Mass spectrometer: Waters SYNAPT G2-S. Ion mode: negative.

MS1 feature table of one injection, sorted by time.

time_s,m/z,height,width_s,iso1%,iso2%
818,467.311,3.6e2,32,-,-
821,287.223,4.9e2,35,-,-
821,341.270,4.7e2,26,-,-
821,339.254,4.6e2,38,-,-
821,333.208,4.6e2,87,-,-
821,735.582,4.4e2,75,-,-
821,425.259,4.4e2,84,-,-
821,780.600,4.2e2,12,-,-
821,275.090,4.1e2,125,-,-
821,617.355,4.0e2,32,-,-
821,644.386,4.0e2,35,-,-
821,573.499,3.9e2,32,-,-
821,202.030,3.6e2,70,-,-
821,299.187,3.6e2,26,-,-
821,353.164,3.6e2,81,-,-
821,298.247,3.3e2,55,-,-
824,285.244,4.8e2,61,-,-
824,529.465,4.8e2,38,-,-
824,572.347,4.7e2,35,-,-
824,603.466,4.6e2,41,-,-
824,697.493,4.6e2,26,-,-
824,327.256,4.5e2,96,-,-
824,654.572,4.3e2,18,-,-
824,967.672,4.2e2,99,-,-
824,817.513,3.8e2,55,-,-
824,599.383,3.8e2,38,-,-
824,293.213,3.5e2,23,-,-
824,688.395,3.4e2,17,-,-
824,179.037,3.1e2,41,-,-
827,654.506,4.9e2,44,-,-
827,383.318,4.8e2,41,-,-
827,365.201,4.6e2,102,-,-
827,315.255,4.6e2,99,-,-
827,193.159,4.4e2,47,-,-
827,387.116,4.2e2,44,-,-
827,269.250,4.1e2,55,-,-
827,585.367,4.0e2,61,-,-
827,229.145,4.0e2,41,-,-
827,298.130,3.9e2,50,-,-
827,655.443,3.2e2,23,-,-
830,365.153,4.8e2,58,-,-
830,588.478,4.7e2,35,-,-
830,209.082,4.7e2,87,-,-
830,193.089,4.4e2,78,-,-
830,378.919,4.3e2,55,-,-
830,223.134,4.2e2,75,-,-
830,807.432,4.0e2,34,-,-
830,287.186,3.8e2,32,-,-
830,655.424,3.3e2,21,-,-
833,738.562,4.8e2,82,-,-
833,747.578,4.2e2,20,-,-
833,639.421,4.2e2,32,-,-
833,725.524,4.1e2,38,-,-
836,489.280,4.9e2,61,-,-
836,669.461,4.8e2,61,-,-
836,791.611,4.7e2,26,-,-
836,656.584,4.6e2,29,-,-
836,552.504,4.5e2,47,-,-
836,345.137,4.4e2,61,-,-
836,443.303,4.1e2,46,-,-
836,718.368,3.8e2,32,-,-
839,719.578,4.5e2,29,-,-
839,761.588,4.5e2,44,-,-
839,791.569,4.5e2,55,-,-
839,208.987,4.3e2,55,-,-
839,683.537,4.2e2,44,-,-
839,641.468,3.7e2,49,-,-
839,293.140,3.4e2,14,-,-
839,626.540,3.4e2,29,-,-
844,121.029,4.9e2,84,-,-
844,805.585,4.6e2,14,-,-
844,735.543,4.3e2,47,-,-
844,823.636,3.7e2,32,-,-
847,741.499,4.1e2,32,-,-
856,517.358,4.5e2,18,-,-
856,467.449,4.2e2,38,-,-
856,237.079,3.9e2,101,-,-
859,670.601,4.8e2,17,-,-
859,551.507,4.3e2,44,-,-
859,743.394,3.8e2,61,-,-
862,779.629,4.8e2,12,-,-
865,763.537,4.5e2,20,-,-
865,759.522,3.4e2,26,-,-
868,987.723,4.4e2,26,-,-
868,291.080,4.4e2,17,-,-
868,409.405,3.8e2,17,-,-
868,165.030,3.8e2,23,-,-
873,441.255,4.9e2,20,-,-
873,269.139,4.8e2,58,-,-
873,175.960,4.3e2,35,-,-
873,753.617,4.1e2,20,-,-
873,681.509,4.1e2,34,-,-
873,298.131,3.5e2,20,-,-
876,491.341,4.5e2,26,-,-
876,712.611,4.5e2,23,-,-
876,293.140,3.5e2,17,-,-
876,365.153,3.5e2,55,-,-
879,297.170,3.5e2,26,-,-
882,397.161,4.9e2,84,-,-
882,754.553,4.5e2,102,-,-
882,612.315,4.4e2,93,-,-
882,299.187,3.0e2,24,-,-
888,249.033,4.6e2,128,-,-
888,171.102,4.4e2,55,-,-
888,365.236,3.7e2,37,-,-
891,1029.768,4.7e2,18,-,-
891,186.113,3.8e2,21,-,-
891,309.207,3.8e2,35,-,-
897,381.248,3.9e2,26,-,-
908,842.570,4.7e2,116,-,-
908,243.196,4.6e2,32,-,-
908,1041.659,3.7e2,35,-,-
908,762.623,3.3e2,20,-,-
911,202.940,3.5e2,35,-,-
914,378.919,4.7e2,69,-,-
914,869.603,4.1e2,26,-,-
917,183.011,3.9e2,35,-,-
917,333.938,3.4e2,21,-,-
920,726.391,4.2e2,73,-,-
926,571.349,3.6e2,26,-,-
926,425.260,3.5e2,17,-,-
931,755.552,4.8e2,116,-,-
931,835.657,4.4e2,17,-,-
931,397.158,4.3e2,35,-,-
934,831.568,4.4e2,87,-,-
934,441.204,4.1e2,107,-,-
934,183.011,3.9e2,35,-,-
934,339.254,3.7e2,26,-,-
934,336.229,3.4e2,21,-,-
937,351.183,4.3e2,29,-,-
937,408.192,3.8e2,52,-,-
940,247.171,3.8e2,18,-,-
943,868.638,4.7e2,43,-,-
943,397.162,4.4e2,32,-,-
946,828.724,3.6e2,21,-,-
949,411.385,4.2e2,40,-,-
952,500.854,3.7e2,38,-,-
959,798.597,4.7e2,102,-,-
959,171.103,4.6e2,78,-,-
959,474.287,3.8e2,23,-,-
959,198.942,3.4e2,26,-,-
963,741.498,3.6e2,23,-,-
966,143.988,4.6e2,32,-,-
966,229.145,4.0e2,58,-,-
969,835.659,4.7e2,43,-,-
972,201.941,4.9e2,32,-,-
972,281.140,4.8e2,38,-,-
972,275.091,4.8e2,124,-,-
972,272.232,4.7e2,113,-,-
972,421.229,4.6e2,23,-,-
972,166.033,4.4e2,107,-,-
975,848.679,4.4e2,64,-,-
975,400.910,4.3e2,49,-,-
975,251.166,4.2e2,26,-,-
978,297.048,4.7e2,49,-,-
978,241.048,4.5e2,119,-,-
981,723.580,4.5e2,69,-,-
981,84.938,4.4e2,35,-,-
981,982.686,3.7e2,40,-,-
984,348.954,4.6e2,43,-,-
984,351.185,4.3e2,23,-,-
984,756.673,4.2e2,55,-,-
984,754.661,4.2e2,61,-,-
984,249.115,4.1e2,35,-,-
988,228.161,4.7e2,26,-,-
988,527.315,4.5e2,61,-,-
991,475.174,4.6e2,70,-,-
994,273.001,5.0e2,64,-,-
994,171.067,4.5e2,21,-,-
994,322.894,4.4e2,122,-,-
994,458.869,4.4e2,58,-,-
994,443.303,4.2e2,26,-,-
994,573.439,3.7e2,35,-,-
998,990.797,4.8e2,64,-,-
998,798.738,4.8e2,32,-,-
998,356.914,4.4e2,43,-,-
998,251.130,4.3e2,52,-,-
998,345.136,4.1e2,125,-,-
998,323.149,3.9e2,23,-,-
1001,411.242,4.2e2,35,-,-
1001,337.166,4.1e2,35,-,-
1004,339.254,4.6e2,18,-,-
1004,119.976,4.2e2,52,-,-
1007,507.149,4.6e2,93,-,-
1010,243.179,4.8e2,41,-,-
1010,265.181,4.6e2,55,-,-
1010,365.198,4.4e2,81,-,-
1010,331.192,4.3e2,38,-,-
1010,323.222,4.3e2,32,-,-
1013,545.316,4.8e2,55,-,-
1013,265.109,4.5e2,44,-,-
1013,600.379,4.4e2,26,-,-
1013,421.228,4.4e2,44,-,-
1013,212.911,3.9e2,17,-,-
1013,485.350,3.9e2,32,-,-
1017,610.563,4.5e2,81,-,-
1017,378.919,4.3e2,32,-,-
1017,293.212,4.2e2,23,-,-
1017,298.131,4.2e2,136,-,-
1020,527.316,4.5e2,69,-,-
1020,461.160,4.2e2,32,-,-
1020,573.437,4.2e2,50,-,-
1023,481.428,4.6e2,29,-,-
1023,667.517,4.4e2,110,-,-
1023,784.705,4.3e2,29,-,-
1023,502.849,3.9e2,23,-,-
1023,477.161,3.5e2,26,-,-
1026,298.246,4.4e2,55,-,-
1026,323.153,4.1e2,32,-,-
1026,512.880,4.1e2,67,-,-
1026,614.399,3.9e2,49,-,-
1026,443.304,3.9e2,37,-,-
1029,339.254,4.9e2,47,-,-
1029,263.131,4.8e2,44,-,-
1029,362.169,3.4e2,38,-,-
1033,341.271,4.4e2,26,-,-
1033,817.515,4.3e2,70,-,-
1033,492.361,4.2e2,99,-,-
1033,519.372,3.6e2,23,-,-
1036,736.483,4.9e2,96,-,-
1036,458.869,4.5e2,136,-,-
1036,1090.820,4.1e2,67,-,-
1036,281.140,4.0e2,72,-,-
1036,213.114,3.4e2,35,-,-
1039,411.385,4.6e2,18,-,-
1042,251.016,4.6e2,23,-,-
1042,570.839,4.1e2,96,-,-
1046,348.954,4.3e2,78,-,-
1046,275.092,4.1e2,58,-,-
1049,341.205,4.5e2,40,-,-
1049,459.329,4.2e2,20,-,-
1049,390.881,4.0e2,76,-,-
1049,686.431,3.1e2,34,-,-
1052,1036.950,4.6e2,35,-,-
1052,377.086,4.3e2,26,-,-
1052,387.287,4.1e2,43,-,-
1052,251.165,3.8e2,52,-,-
1052,338.206,3.4e2,29,-,-
1052,516.829,3.4e2,35,-,-
1052,183.010,3.3e2,35,-,-
1052,257.176,3.0e2,23,-,-
1055,426.925,3.5e2,32,-,-
1055,337.165,3.4e2,15,-,-
1058,167.035,4.5e2,32,-,-
1058,291.079,4.5e2,55,-,-
1058,215.129,3.8e2,38,-,-
1058,533.294,3.8e2,29,-,-
1058,267.233,3.4e2,32,-,-
1058,477.326,3.4e2,26,-,-
1058,238.073,3.2e2,29,-,-
1058,281.104,3.2e2,23,-,-
1061,363.220,3.3e2,29,-,-
1064,113.989,4.8e2,32,-,-
1064,1064.971,4.1e2,29,-,-
1064,223.134,4.0e2,43,-,-
1064,341.270,3.8e2,21,-,-
1064,411.323,3.8e2,38,-,-
1068,638.827,3.4e2,26,-,-
1068,626.801,3.0e2,29,-,-
1071,1079.998,4.4e2,17,-,-
1075,1066.989,4.7e2,26,-,-
1075,211.134,4.4e2,46,-,-
1075,425.364,4.2e2,110,-,-
1075,640.453,3.5e2,26,-,-
1075,314.952,3.3e2,34,-,-
1078,166.033,4.7e2,32,-,-
1078,201.965,3.8e2,44,-,-
1081,1063.651,4.9e2,128,-,-
1081,1081.006,4.6e2,15,-,-
1081,222.842,4.6e2,32,-,-
1081,1090.025,3.8e2,20,-,-
1081,365.151,3.7e2,46,-,-
1084,293.141,4.7e2,87,-,-
1084,610.562,4.6e2,87,-,-
1084,310.149,4.6e2,73,-,-
1084,704.817,4.1e2,29,-,-
1084,367.216,4.0e2,78,-,-
1084,182.083,3.9e2,46,-,-
1084,251.015,3.5e2,24,-,-
1087,612.396,4.7e2,29,-,-
1087,327.257,4.7e2,111,-,-
1087,117.928,4.6e2,55,-,-
1087,237.909,4.4e2,105,-,-
1087,323.221,4.2e2,23,-,-
1087,132.923,3.4e2,49,-,-
1090,287.187,4.3e2,21,-,-
1090,356.916,4.2e2,113,-,-
1090,272.232,4.1e2,17,-,-
1090,265.110,4.0e2,73,-,-
1090,365.200,3.9e2,17,-,-
1093,405.269,4.7e2,32,-,-
1093,282.959,4.1e2,41,-,-
1093,280.966,3.8e2,23,-,-
1093,485.348,3.8e2,55,-,-
1093,283.228,3.3e2,64,-,-
1096,323.910,4.2e2,139,-,-
1096,339.178,4.1e2,52,-,-
1100,421.228,4.8e2,52,-,-
1100,354.850,4.6e2,82,-,-
1100,443.304,4.0e2,41,-,-
1100,296.954,4.0e2,35,-,-
1100,322.214,3.9e2,78,-,-
1100,353.140,3.9e2,49,-,-
1104,287.223,4.6e2,87,-,-
1104,536.888,4.0e2,40,-,-
1104,1064.656,3.3e2,49,-,-
1107,278.830,4.9e2,99,-,-
1107,282.252,4.8e2,116,-,-
1110,223.984,4.9e2,20,-,-
1110,281.140,4.6e2,23,-,-
1110,215.038,4.1e2,43,-,-
1110,503.321,4.0e2,55,-,-
1110,201.113,3.4e2,14,-,-
1110,365.153,3.3e2,26,-,-
1113,100.926,4.8e2,29,-,-
1113,298.131,4.6e2,90,-,-
1113,224.129,4.3e2,93,-,-
1113,692.542,3.4e2,29,-,-
1113,710.630,3.4e2,26,-,-
1113,145.050,3.2e2,20,-,-
1116,327.219,4.6e2,52,-,-
1116,273.001,4.2e2,35,-,-
1116,723.581,4.1e2,49,-,-
1116,173.119,3.6e2,20,-,-
1116,517.197,3.3e2,29,-,-
1116,835.619,3.2e2,23,-,-
1119,117.928,4.9e2,26,-,-
1119,363.222,4.9e2,38,-,-
1119,313.164,4.6e2,20,-,-
1119,243.953,4.6e2,47,-,-
1122,211.061,4.8e2,29,-,-
1122,381.375,4.7e2,128,-,-
1122,285.244,4.3e2,44,-,-
1122,585.366,3.8e2,38,-,-
1122,339.256,3.2e2,46,-,-
1125,390.882,4.2e2,18,-,-
1125,459.328,4.0e2,23,-,-
1125,481.427,3.4e2,23,-,-
1128,709.564,4.9e2,125,-,-
1128,171.049,4.2e2,38,-,-
1128,533.293,4.2e2,61,-,-
1128,573.437,4.0e2,76,-,-
1128,519.373,3.9e2,26,-,-
1133,351.139,4.9e2,171,-,-
1133,421.228,4.4e2,20,-,-
1136,667.518,4.6e2,38,-,-
1136,395.318,4.6e2,58,-,-
1136,251.016,4.0e2,49,-,-
1136,225.150,3.7e2,23,-,-
1139,666.062,4.4e2,130,-,-
1139,84.938,3.8e2,73,-,-
1145,249.033,4.6e2,63,-,-
1145,160.915,4.1e2,131,-,-
1148,425.259,4.6e2,145,-,-
1148,208.987,4.0e2,157,-,-
1148,93.045,3.8e2,46,-,-
1148,737.598,3.2e2,32,-,-
1151,942.647,4.9e2,177,-,-
1151,295.156,4.5e2,17,-,-
1151,443.305,4.4e2,21,-,-
1151,291.080,4.0e2,34,-,-
1151,377.087,3.3e2,21,-,-
1154,502.851,4.9e2,119,-,-
1154,244.986,4.8e2,41,-,-
1154,397.330,4.4e2,20,-,-
1154,387.288,3.9e2,46,-,-
1157,200.940,4.8e2,84,-,-
1157,638.827,4.5e2,17,-,-
1157,416.896,4.1e2,20,-,-
1157,282.959,4.0e2,23,-,-
1162,652.804,4.2e2,20,-,-
1162,401.924,3.9e2,17,-,-
1165,630.887,4.9e2,17,-,-
1165,582.883,4.3e2,12,-,-
1165,496.950,4.0e2,14,-,-
1165,420.906,3.6e2,21,-,-
1165,214.020,2.5e2,15,-,-
1168,336.943,4.9e2,15,-,-
1168,488.895,3.8e2,12,-,-
1168,404.930,3.2e2,12,-,-
1168,290.142,2.7e2,21,-,-
1171,268.954,4.8e2,12,-,-
1171,116.986,3.9e2,15,-,-
1171,275.089,3.9e2,40,-,-
1171,394.894,2.8e2,15,-,-
1171,284.930,2.5e2,15,-,-
1174,129.041,4.7e2,21,-,-
1174,175.028,3.2e2,15,-,-
1180,212.911,2.1e2,15,-,-
